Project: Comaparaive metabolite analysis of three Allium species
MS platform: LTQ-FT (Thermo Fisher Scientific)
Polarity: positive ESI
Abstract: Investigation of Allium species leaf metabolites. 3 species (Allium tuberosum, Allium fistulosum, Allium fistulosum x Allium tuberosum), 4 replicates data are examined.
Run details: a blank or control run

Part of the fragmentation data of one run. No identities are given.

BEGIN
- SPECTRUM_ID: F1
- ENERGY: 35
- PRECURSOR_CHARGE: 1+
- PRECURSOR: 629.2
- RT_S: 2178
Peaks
'372.1','999'
'370.9','641'
'593.7','631'
'356.1','608'
'446.0','469'
'355.1','446'
'223.0','314'
'609.9','313'
'592.8','281'
'266.9','275'
'444.9','248'
'582.8','243'
'224.1','231'
'207.1','214'
'611.2','211'
'573.3','184'
'208.1','126'
'597.5','124'
'370.0','123'
'506.0','113'
'548.7','106'
'602.5','105'
'297.1','101'
'585.5','99'
'531.2','90'
'569.3','79'
'443.2','74'
'615.0','73'
END

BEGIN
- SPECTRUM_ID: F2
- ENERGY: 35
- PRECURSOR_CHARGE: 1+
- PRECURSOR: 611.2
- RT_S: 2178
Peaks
'398.3','999'
'449.2','918'
'397.2','427'
'448.2','408'
'578.2','322'
'450.3','158'
'195.1','144'
'437.2','117'
'399.2','116'
'366.2','111'
'369.3','89'
'236.2','83'
'579.4','74'
'196.1','72'
'365.3','64'
'436.2','58'
'593.3','53'
'368.2','42'
'592.3','37'
'367.4','31'
'435.5','26'
'237.2','26'
'414.3','25'
'381.3','24'
'337.2','24'
'174.3','21'
END

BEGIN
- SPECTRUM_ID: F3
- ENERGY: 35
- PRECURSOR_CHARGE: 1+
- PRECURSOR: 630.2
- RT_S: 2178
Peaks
'614.9','999'
'372.5','982'
'373.2','918'
'355.0','844'
'611.3','823'
'357.1','573'
'612.3','559'
'370.9','542'
'594.4','446'
'447.0','413'
'584.1','376'
'615.8','353'
'269.1','337'
'595.1','323'
'558.8','306'
'223.2','305'
'574.2','288'
'342.1','280'
'516.1','279'
'430.8','278'
'613.9','249'
'592.8','249'
'446.0','248'
'593.8','237'
'207.0','236'
'267.1','221'
'587.4','212'
'600.3','211'
END

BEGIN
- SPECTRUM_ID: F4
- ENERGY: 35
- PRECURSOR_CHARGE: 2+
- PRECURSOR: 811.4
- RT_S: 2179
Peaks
'736.6','999'
'680.1','441'
'737.5','189'
'788.1','160'
'1164.5','146'
'722.6','112'
'1165.5','103'
'681.1','90'
'666.6','87'
'1221.6','76'
'793.1','72'
'1065.5','69'
'665.8','69'
'788.9','56'
'802.0','49'
'794.1','40'
'1066.5','40'
'1222.6','39'
'728.3','32'
'723.6','31'
'994.4','28'
'727.6','27'
'1166.5','23'
'308.2','23'
'995.4','22'
END

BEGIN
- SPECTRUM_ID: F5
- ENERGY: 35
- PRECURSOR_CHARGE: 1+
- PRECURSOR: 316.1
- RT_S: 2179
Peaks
'261.1','999'
'297.3','689'
'300.4','658'
'308.1','540'
'298.2','414'
'308.7','407'
'270.1','387'
'301.1','371'
'274.4','330'
'272.7','316'
'260.1','306'
'189.3','273'
'280.2','261'
'198.4','255'
'306.6','225'
'289.9','214'
'237.1','206'
'279.2','200'
'169.9','197'
'255.3','196'
'287.2','189'
'299.2','188'
'217.2','184'
'162.1','182'
'289.3','168'
'295.2','166'
'286.1','157'
'229.7','155'
END

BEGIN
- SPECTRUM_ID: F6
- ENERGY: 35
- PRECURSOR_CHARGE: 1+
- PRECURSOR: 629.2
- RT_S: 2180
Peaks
'371.0','999'
'372.0','987'
'356.1','583'
'355.1','414'
'445.9','402'
'223.1','373'
'207.0','360'
'611.2','295'
'610.2','284'
'267.2','276'
'444.9','251'
'592.5','248'
'593.9','208'
'583.1','202'
'593.3','187'
'548.4','183'
'574.2','172'
'224.1','136'
'579.4','132'
'608.6','128'
'599.7','121'
'416.3','117'
'629.2','116'
'443.1','113'
'240.5','112'
'267.9','104'
'549.3','103'
'543.1','100'
END

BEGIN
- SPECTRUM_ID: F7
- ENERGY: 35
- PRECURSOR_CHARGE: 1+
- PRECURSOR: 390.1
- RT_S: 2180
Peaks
'308.0','999'
'371.2','488'
'372.4','461'
'349.1','290'
'322.1','247'
'354.3','208'
'374.9','207'
'343.2','183'
'344.2','172'
'346.1','144'
'357.6','142'
'382.7','132'
'366.6','126'
'361.0','125'
'334.7','123'
'358.3','123'
'381.2','117'
'298.3','106'
'310.9','104'
'337.1','103'
'164.1','95'
'302.3','91'
'333.0','91'
'189.2','88'
'359.4','83'
'206.8','76'
'292.3','72'
'330.4','72'
END

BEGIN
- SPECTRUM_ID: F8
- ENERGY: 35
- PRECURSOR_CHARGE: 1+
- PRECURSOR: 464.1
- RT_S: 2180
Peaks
'422.8','999'
'445.5','851'
'209.1','632'
'446.4','442'
'195.1','405'
'194.2','329'
'418.2','300'
'440.7','282'
'297.5','246'
'208.4','241'
'455.1','234'
'404.0','209'
'464.0','173'
'193.2','164'
'196.1','146'
'432.2','146'
'298.7','144'
'433.1','140'
'211.2','131'
'405.0','130'
'448.4','125'
'210.1','113'
'300.2','105'
'419.2','104'
'227.1','99'
'400.9','90'
'407.0','89'
'426.7','87'
END

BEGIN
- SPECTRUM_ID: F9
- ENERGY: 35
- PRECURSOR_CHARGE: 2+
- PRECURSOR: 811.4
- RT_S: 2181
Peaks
'736.6','999'
'680.1','531'
'788.2','183'
'737.4','175'
'1164.5','139'
'666.0','134'
'722.7','119'
'1165.5','104'
'680.9','99'
'1065.5','82'
'1221.6','80'
'793.0','62'
'728.1','56'
'789.1','53'
'994.4','45'
'1066.6','45'
'793.7','40'
'801.7','39'
'1222.6','38'
'738.1','38'
'723.6','36'
'1166.7','33'
'666.9','21'
'995.4','21'
'308.2','20'
END

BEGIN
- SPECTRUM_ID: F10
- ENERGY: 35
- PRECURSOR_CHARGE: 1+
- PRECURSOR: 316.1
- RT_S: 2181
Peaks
'261.1','999'
'297.3','766'
'308.0','739'
'298.1','699'
'273.2','676'
'300.2','464'
'260.5','449'
'288.1','404'
'272.5','362'
'281.2','333'
'199.2','284'
'243.2','282'
'294.8','260'
'279.4','253'
'216.3','235'
'224.1','226'
'289.4','224'
'254.1','208'
'245.2','197'
'316.1','179'
'206.2','179'
'269.3','176'
'144.2','164'
'177.2','163'
'274.9','161'
'295.8','145'
'180.1','134'
'262.1','127'
END

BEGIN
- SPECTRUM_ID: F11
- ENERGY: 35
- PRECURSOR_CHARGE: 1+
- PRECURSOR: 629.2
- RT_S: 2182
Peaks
'370.8','999'
'356.1','761'
'371.9','687'
'610.5','572'
'445.9','479'
'355.1','420'
'611.4','323'
'444.8','318'
'548.8','295'
'223.1','268'
'593.8','253'
'593.0','184'
'267.1','183'
'207.1','181'
'430.1','164'
'224.2','160'
'609.6','136'
'583.4','126'
'268.0','121'
'436.2','116'
'617.8','115'
'614.8','108'
'613.5','107'
'522.4','105'
'592.4','105'
'518.8','104'
'388.9','101'
'582.7','100'
END

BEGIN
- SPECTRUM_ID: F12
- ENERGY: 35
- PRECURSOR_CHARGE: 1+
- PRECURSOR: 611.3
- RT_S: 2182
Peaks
'398.3','999'
'449.2','986'
'448.2','430'
'397.3','416'
'578.2','303'
'399.2','190'
'450.2','184'
'437.2','156'
'195.1','131'
'369.3','109'
'366.2','104'
'579.3','83'
'436.2','71'
'236.1','66'
'368.2','60'
'196.2','54'
'593.3','52'
'365.2','51'
'592.3','45'
'237.3','39'
'367.3','32'
'174.1','27'
'414.4','25'
'435.2','25'
END

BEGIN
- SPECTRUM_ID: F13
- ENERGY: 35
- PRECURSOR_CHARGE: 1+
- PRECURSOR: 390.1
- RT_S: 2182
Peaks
'307.9','999'
'372.1','952'
'321.9','423'
'371.3','339'
'251.4','321'
'375.1','311'
'349.0','228'
'343.1','220'
'298.1','186'
'330.7','168'
'136.9','161'
'361.5','157'
'380.5','153'
'332.7','146'
'317.5','135'
'354.2','122'
'332.0','118'
'335.0','112'
'151.1','103'
'344.7','101'
'389.8','95'
'282.2','90'
'362.9','88'
'202.3','82'
'163.8','79'
'296.8','78'
'344.0','76'
'304.1','73'
END

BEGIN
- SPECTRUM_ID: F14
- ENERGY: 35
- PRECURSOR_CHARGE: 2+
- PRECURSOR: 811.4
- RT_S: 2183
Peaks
'736.6','999'
'680.1','494'
'737.5','190'
'1164.6','189'
'788.6','131'
'1165.6','117'
'666.1','109'
'722.8','100'
'793.4','87'
'787.9','79'
'1065.5','79'
'1222.6','78'
'681.1','76'
'1221.6','63'
'1166.5','54'
'1066.5','53'
'801.8','52'
'308.3','45'
'727.7','36'
'794.2','35'
'728.4','34'
'667.0','34'
'456.2','30'
'995.5','25'
'723.5','25'
END

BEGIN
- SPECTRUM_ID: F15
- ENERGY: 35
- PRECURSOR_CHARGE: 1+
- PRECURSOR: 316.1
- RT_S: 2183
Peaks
'261.0','999'
'297.2','450'
'273.2','333'
'298.1','332'
'300.3','314'
'287.6','233'
'221.1','189'
'123.1','181'
'272.5','177'
'308.3','160'
'288.4','156'
'133.0','156'
'245.5','145'
'294.0','137'
'148.1','124'
'299.0','119'
'259.4','108'
'286.1','107'
'274.1','104'
'278.9','102'
'307.4','100'
'289.1','92'
'260.0','91'
'190.1','87'
'271.4','77'
'185.1','74'
'280.1','72'
'189.3','67'
END

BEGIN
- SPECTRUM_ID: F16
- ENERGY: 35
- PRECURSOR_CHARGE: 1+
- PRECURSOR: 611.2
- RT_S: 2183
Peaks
'449.2','999'
'398.2','995'
'397.2','446'
'448.1','429'
'578.3','286'
'450.2','162'
'195.1','145'
'399.2','144'
'437.1','125'
'366.2','119'
'369.2','115'
'236.1','72'
'436.2','61'
'579.3','61'
'577.6','52'
'368.2','51'
'593.3','47'
'365.2','46'
'196.2','46'
'237.2','44'
'435.2','43'
'592.2','39'
'367.3','35'
'174.1','30'
'349.3','28'
'337.1','26'
'354.4','26'
END

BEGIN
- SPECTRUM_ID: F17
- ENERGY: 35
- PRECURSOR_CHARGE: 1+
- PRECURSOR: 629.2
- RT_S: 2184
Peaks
'371.9','999'
'356.0','760'
'355.0','681'
'371.0','658'
'445.9','426'
'611.0','415'
'444.9','400'
'223.1','338'
'593.7','312'
'610.0','258'
'613.8','231'
'207.1','228'
'549.2','221'
'268.1','216'
'267.1','207'
'224.1','197'
'430.1','184'
'592.8','180'
'615.0','138'
'208.2','127'
'598.5','104'
'547.3','97'
'462.3','92'
'558.8','86'
'590.2','85'
'597.3','81'
'398.3','79'
'605.9','73'
END

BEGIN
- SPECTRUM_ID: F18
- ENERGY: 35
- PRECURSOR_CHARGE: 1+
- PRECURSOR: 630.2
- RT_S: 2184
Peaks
'373.1','999'
'371.0','573'
'357.0','560'
'594.0','460'
'223.0','448'
'615.9','425'
'612.2','412'
'372.1','375'
'447.1','355'
'595.0','330'
'615.0','309'
'269.0','276'
'354.9','260'
'356.1','240'
'583.5','220'
'446.1','216'
'611.2','210'
'586.9','207'
'484.8','195'
'389.9','183'
'548.9','181'
'516.2','178'
'602.2','159'
'207.2','148'
'445.0','133'
'225.2','129'
'557.2','120'
'429.2','112'
END

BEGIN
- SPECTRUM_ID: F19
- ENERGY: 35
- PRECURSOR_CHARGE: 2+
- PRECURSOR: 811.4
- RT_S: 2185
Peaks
'736.6','999'
'680.5','350'
'679.8','240'
'737.5','230'
'1164.5','173'
'722.6','141'
'788.6','122'
'666.0','114'
'787.9','105'
'1165.5','94'
'1065.4','90'
'1221.6','71'
'793.7','65'
'801.7','64'
'1066.5','45'
'994.5','44'
'1222.5','41'
'793.0','41'
'728.1','41'
'723.4','39'
'1166.6','35'
'308.3','32'
'667.0','29'
'538.2','29'
'456.1','29'
'439.2','28'
'727.3','26'
'681.5','25'
END

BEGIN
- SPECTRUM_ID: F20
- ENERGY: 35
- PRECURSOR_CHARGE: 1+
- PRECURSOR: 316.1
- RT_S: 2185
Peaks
'261.0','999'
'297.7','853'
'273.0','823'
'279.1','479'
'217.7','379'
'283.8','361'
'218.4','359'
'307.2','330'
'288.1','298'
'304.2','280'
'301.0','269'
'306.4','260'
'243.2','257'
'288.8','256'
'159.3','246'
'270.2','245'
'204.9','240'
'274.7','238'
'175.5','232'
'276.3','228'
'264.8','224'
'298.4','213'
'223.2','182'
'231.3','180'
'260.1','180'
'227.9','174'
'255.0','173'
'149.2','154'
END

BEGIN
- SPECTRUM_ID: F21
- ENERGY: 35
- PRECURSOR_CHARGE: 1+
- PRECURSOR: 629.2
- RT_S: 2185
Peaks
'371.0','999'
'372.1','747'
'593.8','461'
'355.0','445'
'223.1','393'
'356.1','392'
'592.8','300'
'445.0','297'
'446.0','235'
'611.5','225'
'548.9','217'
'610.5','184'
'614.0','178'
'267.0','175'
'583.1','172'
'483.3','143'
'207.1','121'
'430.0','120'
'369.8','115'
'224.1','107'
'191.0','107'
'208.1','107'
'615.0','101'
'600.7','97'
'609.6','89'
'268.1','79'
'536.3','74'
'515.1','66'
END

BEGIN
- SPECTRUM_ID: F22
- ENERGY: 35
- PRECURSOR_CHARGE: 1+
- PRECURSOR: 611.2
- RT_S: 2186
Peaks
'398.2','999'
'449.2','987'
'448.2','445'
'397.2','437'
'578.3','434'
'450.2','172'
'399.3','154'
'437.1','145'
'195.1','135'
'366.2','100'
'369.2','91'
'236.2','78'
'368.4','67'
'365.2','63'
'593.2','58'
'196.1','57'
'579.4','57'
'436.2','54'
'237.2','40'
'224.1','36'
'592.3','35'
'367.3','33'
'174.2','30'
'434.3','29'
'414.5','26'
'438.3','25'
'561.0','23'
'192.2','21'
END

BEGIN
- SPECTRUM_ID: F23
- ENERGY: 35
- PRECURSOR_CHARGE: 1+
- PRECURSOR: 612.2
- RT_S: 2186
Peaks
'450.3','999'
'399.3','943'
'398.3','703'
'449.3','639'
'579.3','460'
'397.3','377'
'448.3','191'
'438.3','134'
'195.1','122'
'367.3','115'
'370.3','111'
'451.3','108'
'400.2','102'
'437.3','97'
'196.1','93'
'369.2','84'
'366.3','82'
'594.2','70'
'580.3','68'
'368.2','61'
'236.2','56'
'197.1','54'
'436.2','51'
'593.3','50'
'365.2','47'
'237.2','44'
'355.3','26'
'350.2','23'
END

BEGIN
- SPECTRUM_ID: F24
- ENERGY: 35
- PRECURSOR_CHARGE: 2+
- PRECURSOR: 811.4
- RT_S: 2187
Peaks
'736.6','999'
'680.5','323'
'679.9','310'
'737.5','176'
'1164.5','160'
'787.8','126'
'1165.5','108'
'788.6','102'
'723.0','81'
'1065.4','80'
'793.1','78'
'1221.5','69'
'665.8','67'
'666.5','60'
'801.9','54'
'794.1','49'
'722.3','47'
'1222.6','44'
'994.5','42'
'727.7','40'
'1066.4','33'
'456.3','30'
'538.3','27'
'728.5','26'
'308.1','25'
'995.4','24'
'1166.5','23'
'439.1','22'
END

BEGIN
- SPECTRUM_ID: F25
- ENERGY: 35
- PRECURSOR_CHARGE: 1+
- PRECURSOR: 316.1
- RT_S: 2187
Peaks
'287.9','999'
'261.1','972'
'297.6','563'
'273.1','476'
'274.0','441'
'259.2','393'
'300.2','377'
'294.6','324'
'258.0','307'
'306.4','276'
'274.9','260'
'228.3','244'
'305.2','228'
'298.4','226'
'301.7','215'
'232.1','183'
'293.0','166'
'243.0','156'
'241.5','151'
'218.4','149'
'270.2','144'
'134.2','141'
'279.3','129'
'301.1','125'
'205.6','115'
'292.0','111'
'299.0','106'
'289.0','105'
END

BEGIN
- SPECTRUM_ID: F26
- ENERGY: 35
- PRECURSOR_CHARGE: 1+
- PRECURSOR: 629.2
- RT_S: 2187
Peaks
'372.1','999'
'370.9','747'
'446.1','671'
'356.1','611'
'355.0','549'
'593.6','442'
'610.4','411'
'223.1','315'
'592.4','311'
'605.4','294'
'611.3','283'
'207.2','186'
'444.9','166'
'267.1','149'
'208.1','142'
'415.4','138'
'617.3','137'
'430.1','134'
'615.1','130'
'579.4','121'
'573.8','119'
'416.6','115'
'479.2','115'
'342.1','109'
'224.1','104'
'584.4','103'
'240.6','95'
'613.9','91'
END

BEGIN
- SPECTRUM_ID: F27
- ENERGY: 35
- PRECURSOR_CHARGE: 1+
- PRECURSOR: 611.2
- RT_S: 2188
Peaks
'449.2','999'
'398.2','956'
'448.2','450'
'397.2','447'
'578.2','335'
'450.3','144'
'437.2','138'
'399.2','135'
'195.1','113'
'366.2','102'
'369.2','101'
'368.1','80'
'436.2','79'
'196.1','64'
'365.3','63'
'236.1','59'
'579.3','56'
'237.2','46'
'435.2','44'
'593.3','36'
'367.2','27'
'592.3','23'
'337.3','23'
'354.1','21'
'561.3','20'
END

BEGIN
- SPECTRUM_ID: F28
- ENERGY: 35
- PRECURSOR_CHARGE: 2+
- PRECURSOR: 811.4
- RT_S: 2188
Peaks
'736.6','999'
'680.1','511'
'737.6','273'
'788.2','196'
'1164.5','155'
'1165.5','135'
'722.6','116'
'681.0','114'
'665.9','112'
'801.9','103'
'793.4','86'
'1065.5','77'
'1221.6','59'
'1166.5','56'
'728.1','49'
'994.5','47'
'666.6','46'
'1222.6','45'
'723.7','40'
'1066.6','34'
'789.2','33'
'995.6','29'
'308.2','22'
'1067.6','21'
END

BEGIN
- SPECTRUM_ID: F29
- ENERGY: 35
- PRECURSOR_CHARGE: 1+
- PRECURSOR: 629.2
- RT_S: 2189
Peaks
'372.0','999'
'370.9','919'
'593.7','622'
'356.1','621'
'610.4','431'
'444.9','420'
'223.0','360'
'614.3','353'
'446.0','334'
'611.2','258'
'224.1','251'
'355.0','249'
'267.0','246'
'207.1','236'
'268.0','221'
'208.2','183'
'583.3','149'
'609.4','140'
'430.0','136'
'592.6','130'
'579.3','121'
'543.7','118'
'573.8','113'
'542.9','112'
'605.9','104'
'601.5','89'
'265.7','88'
'581.0','88'
END

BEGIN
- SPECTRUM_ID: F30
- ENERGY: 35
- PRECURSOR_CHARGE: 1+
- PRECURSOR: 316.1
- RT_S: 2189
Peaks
'261.0','999'
'273.1','809'
'294.3','680'
'297.4','496'
'308.2','424'
'299.3','331'
'301.3','288'
'288.1','269'
'298.4','246'
'260.1','237'
'254.0','223'
'255.3','215'
'275.0','205'
'270.2','190'
'229.1','186'
'269.2','173'
'300.2','172'
'251.3','151'
'215.1','146'
'252.4','140'
'257.4','133'
'273.9','130'
'279.1','129'
'287.3','121'
'285.3','119'
'200.2','102'
'177.5','90'
'134.2','83'
END

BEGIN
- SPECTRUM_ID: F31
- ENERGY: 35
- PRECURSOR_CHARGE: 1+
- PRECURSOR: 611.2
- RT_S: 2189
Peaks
'449.2','999'
'398.2','930'
'397.3','424'
'448.2','396'
'578.3','344'
'450.2','145'
'366.3','117'
'399.2','110'
'437.2','104'
'195.1','90'
'369.3','77'
'365.3','75'
'579.4','69'
'593.3','68'
'368.2','64'
'196.1','58'
'436.2','50'
'236.2','48'
'237.1','40'
'224.2','30'
'435.2','27'
'592.3','27'
'381.3','21'
END

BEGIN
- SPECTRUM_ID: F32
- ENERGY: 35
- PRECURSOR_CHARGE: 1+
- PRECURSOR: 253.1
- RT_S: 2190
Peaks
'151.1','999'
'238.1','165'
'239.2','90'
'129.2','88'
'225.1','63'
'246.1','42'
'245.0','40'
'152.2','38'
'197.3','35'
'179.1','22'
'145.1','22'
END

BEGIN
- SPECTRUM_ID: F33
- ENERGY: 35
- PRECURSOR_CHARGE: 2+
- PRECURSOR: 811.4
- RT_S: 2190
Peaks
'736.6','999'
'679.9','314'
'680.6','261'
'788.1','178'
'1164.5','172'
'737.5','171'
'722.6','140'
'666.0','130'
'1165.5','92'
'801.6','77'
'1065.5','75'
'793.1','71'
'1221.6','67'
'727.7','49'
'794.1','48'
'789.1','48'
'1222.6','46'
'1066.5','40'
'723.6','36'
'994.5','33'
'1166.6','31'
'308.2','24'
'728.6','23'
'995.5','23'
'666.9','22'
'1223.6','20'
'671.2','20'
END

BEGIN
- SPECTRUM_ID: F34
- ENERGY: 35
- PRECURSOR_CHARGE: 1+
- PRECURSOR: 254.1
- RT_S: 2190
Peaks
'151.1','999'
'152.0','903'
'239.2','456'
'226.1','146'
'168.3','117'
'186.2','92'
'238.1','85'
'198.2','75'
'180.3','68'
'153.0','67'
'166.1','58'
'156.3','46'
'160.0','45'
'194.2','43'
'129.2','42'
'240.1','42'
'155.1','40'
'143.4','35'
'190.2','34'
'183.1','32'
'131.0','32'
'104.1','29'
'130.0','28'
'170.2','26'
'225.2','23'
'185.4','21'
END

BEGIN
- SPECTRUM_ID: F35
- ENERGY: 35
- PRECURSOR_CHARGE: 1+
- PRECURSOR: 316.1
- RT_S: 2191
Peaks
'261.1','999'
'297.3','664'
'273.2','604'
'298.3','540'
'276.2','326'
'275.1','297'
'300.3','292'
'162.1','261'
'253.0','238'
'295.5','229'
'120.2','184'
'148.3','181'
'287.5','181'
'147.6','178'
'283.0','176'
'177.1','167'
'310.5','166'
'306.3','164'
'288.2','148'
'270.6','134'
'301.3','130'
'308.6','128'
'123.2','125'
'284.1','119'
'175.0','115'
'309.3','112'
'251.3','108'
'272.5','101'
END

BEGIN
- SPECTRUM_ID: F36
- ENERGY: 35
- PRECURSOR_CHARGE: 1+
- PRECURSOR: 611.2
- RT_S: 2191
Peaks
'398.3','999'
'449.2','935'
'448.2','407'
'397.2','388'
'578.2','363'
'450.3','155'
'195.0','128'
'399.3','123'
'437.2','123'
'366.2','113'
'369.3','88'
'436.2','54'
'579.3','54'
'196.2','51'
'593.3','50'
'365.3','49'
'368.3','45'
'236.2','39'
'592.4','38'
'435.2','34'
'237.2','33'
'367.3','27'
'561.3','24'
END

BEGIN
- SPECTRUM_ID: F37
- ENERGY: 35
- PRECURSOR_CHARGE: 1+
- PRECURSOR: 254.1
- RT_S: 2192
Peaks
'151.0','999'
'152.1','909'
'239.1','203'
'129.1','110'
'226.2','72'
'198.1','63'
'238.1','61'
'130.2','54'
'225.3','46'
'171.0','41'
'185.4','39'
'153.2','37'
'180.2','33'
'240.1','32'
'148.0','32'
'190.0','30'
'179.0','30'
'103.0','28'
'195.2','28'
'147.1','27'
'107.1','26'
'169.2','26'
'167.0','24'
'209.9','22'
'116.2','20'
END

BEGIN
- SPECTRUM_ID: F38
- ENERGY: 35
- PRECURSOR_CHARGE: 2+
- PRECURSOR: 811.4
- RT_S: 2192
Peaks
'737.0','999'
'736.3','791'
'680.6','445'
'679.9','404'
'788.1','302'
'1164.5','270'
'722.6','196'
'666.1','195'
'1165.5','167'
'793.3','104'
'789.0','91'
'1065.6','91'
'1221.6','86'
'1066.5','79'
'801.8','74'
'728.1','65'
'1166.6','65'
'794.1','60'
'1222.6','53'
'723.6','49'
'738.0','49'
'995.6','44'
'994.5','40'
'439.2','37'
'729.0','32'
'308.2','32'
'667.1','30'
'681.7','29'
END

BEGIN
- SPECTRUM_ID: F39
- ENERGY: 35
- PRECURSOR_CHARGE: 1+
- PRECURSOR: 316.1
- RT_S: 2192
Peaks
'261.0','999'
'298.3','372'
'271.3','370'
'273.0','361'
'288.1','272'
'308.3','249'
'294.2','230'
'301.3','225'
'297.0','217'
'300.1','211'
'274.2','199'
'262.1','190'
'256.3','180'
'151.3','176'
'283.2','169'
'199.1','149'
'240.9','138'
'227.5','127'
'211.1','126'
'159.4','123'
'307.3','115'
'213.3','106'
'258.4','102'
'305.0','102'
'214.2','90'
'272.2','87'
'251.1','84'
'287.3','83'
END

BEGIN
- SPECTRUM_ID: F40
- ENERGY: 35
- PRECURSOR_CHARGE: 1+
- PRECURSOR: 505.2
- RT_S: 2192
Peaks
'253.1','999'
'488.9','378'
'473.0','277'
'487.2','170'
'486.5','88'
'459.5','70'
'489.8','63'
'458.8','60'
'491.0','54'
'461.3','52'
'406.3','47'
'485.5','47'
'481.9','35'
'417.2','34'
'504.8','32'
'484.5','25'
'395.2','22'
'319.1','22'
'477.2','21'
'251.1','21'
'283.1','21'
END

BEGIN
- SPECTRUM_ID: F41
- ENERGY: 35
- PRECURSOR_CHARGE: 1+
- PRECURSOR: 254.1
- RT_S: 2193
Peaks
'151.2','999'
'152.2','726'
'239.2','188'
'226.0','156'
'240.1','62'
'180.2','47'
'158.3','41'
'197.3','41'
'211.0','39'
'130.2','34'
'156.2','24'
'252.1','24'
'153.0','23'
'148.3','23'
'212.3','22'
'178.1','21'
'183.1','21'
'219.4','21'
END

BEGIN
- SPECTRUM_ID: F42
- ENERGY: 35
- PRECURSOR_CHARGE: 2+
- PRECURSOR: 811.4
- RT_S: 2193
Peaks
'736.6','999'
'680.1','552'
'788.2','202'
'737.5','196'
'1164.6','175'
'666.1','133'
'723.1','95'
'801.8','90'
'681.1','87'
'1165.6','83'
'722.4','75'
'1065.5','72'
'793.2','64'
'1221.6','58'
'794.2','55'
'1066.5','48'
'1222.6','42'
'994.5','38'
'727.8','35'
'1166.5','33'
'789.0','29'
'667.2','29'
'308.2','27'
END

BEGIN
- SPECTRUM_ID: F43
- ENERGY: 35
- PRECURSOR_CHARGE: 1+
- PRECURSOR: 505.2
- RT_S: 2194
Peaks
'253.2','999'
'489.1','862'
'473.0','209'
'487.3','186'
'459.2','178'
'486.3','174'
'490.3','99'
'461.0','76'
'505.0','61'
'426.2','54'
'458.3','51'
'283.2','48'
'476.8','47'
'351.1','46'
'378.6','46'
'449.3','45'
'413.0','44'
'281.1','43'
'430.3','38'
'345.5','37'
'279.1','36'
'324.6','34'
'400.6','32'
'271.0','32'
'428.7','25'
'491.1','25'
'357.5','24'
'423.4','23'
END

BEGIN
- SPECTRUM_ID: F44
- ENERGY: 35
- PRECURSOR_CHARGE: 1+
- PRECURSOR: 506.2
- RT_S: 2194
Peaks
'489.8','999'
'490.8','743'
'487.3','636'
'474.1','446'
'488.4','400'
'254.1','396'
'460.2','351'
'253.2','294'
'473.3','200'
'461.9','196'
'474.9','188'
'380.4','163'
'296.3','156'
'256.3','137'
'307.2','127'
'353.2','118'
'402.1','113'
'469.7','110'
'283.1','106'
'387.7','102'
'496.8','98'
'426.1','97'
'312.0','90'
'491.7','86'
'506.1','79'
'418.1','77'
'413.6','75'
'460.9','73'
END

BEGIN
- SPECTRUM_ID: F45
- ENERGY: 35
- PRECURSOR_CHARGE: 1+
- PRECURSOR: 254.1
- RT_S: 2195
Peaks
'151.0','999'
'152.1','949'
'239.0','269'
'130.2','208'
'168.1','140'
'226.2','94'
'155.0','94'
'142.2','92'
'124.0','76'
'153.2','72'
'129.1','68'
'178.9','50'
'212.3','43'
'76.9','36'
'195.2','33'
'183.1','32'
'186.0','31'
'156.2','28'
'198.1','28'
'184.0','28'
'103.2','23'
END

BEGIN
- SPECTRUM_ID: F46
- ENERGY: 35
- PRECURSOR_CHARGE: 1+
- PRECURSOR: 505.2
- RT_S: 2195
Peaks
'253.2','999'
'489.0','762'
'486.8','457'
'473.2','264'
'489.9','239'
'461.2','221'
'401.1','198'
'283.0','188'
'281.2','149'
'484.0','144'
'412.6','99'
'362.5','70'
'282.1','61'
'352.1','55'
'474.3','55'
'487.7','54'
'395.1','52'
'377.1','52'
'330.2','52'
'339.2','50'
'457.8','48'
'307.7','46'
'490.8','45'
'342.9','43'
'469.5','40'
'458.7','38'
'380.2','36'
'322.6','35'
END

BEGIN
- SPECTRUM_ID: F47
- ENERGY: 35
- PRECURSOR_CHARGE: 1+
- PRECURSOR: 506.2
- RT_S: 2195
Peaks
'253.1','999'
'254.2','947'
'489.9','104'
'488.4','71'
'474.0','41'
'491.0','28'
'460.2','23'
'251.2','20'
END

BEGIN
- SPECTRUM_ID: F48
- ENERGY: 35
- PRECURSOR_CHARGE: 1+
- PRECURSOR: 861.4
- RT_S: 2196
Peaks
'734.7','999'
'609.4','310'
'834.4','170'
'608.2','164'
'820.2','119'
'547.4','105'
'787.7','86'
'566.5','86'
'830.1','85'
'483.3','82'
'583.3','67'
'479.2','40'
'763.2','35'
'715.4','32'
'843.5','28'
'591.2','27'
'673.1','26'
'589.5','24'
'689.8','24'
'799.9','24'
'308.1','23'
'735.6','21'
END

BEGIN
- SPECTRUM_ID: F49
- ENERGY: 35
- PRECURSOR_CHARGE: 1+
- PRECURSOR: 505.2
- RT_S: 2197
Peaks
'253.2','999'
'488.9','43'
'487.2','39'
END

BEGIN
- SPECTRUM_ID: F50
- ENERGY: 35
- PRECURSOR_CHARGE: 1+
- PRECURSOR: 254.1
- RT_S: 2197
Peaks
'151.1','999'
'152.1','719'
'239.0','474'
'226.0','205'
'130.2','121'
'198.1','106'
'233.1','79'
'129.4','64'
'153.2','60'
'139.1','59'
'180.5','46'
'227.0','43'
'103.1','43'
'133.1','37'
'211.5','36'
'105.2','35'
'168.2','35'
'240.2','29'
'166.2','21'
END

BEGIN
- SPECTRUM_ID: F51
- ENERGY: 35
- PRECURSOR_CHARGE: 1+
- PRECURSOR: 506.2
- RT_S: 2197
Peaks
'253.1','999'
'254.2','898'
'490.1','43'
'488.5','36'
'474.1','33'
END
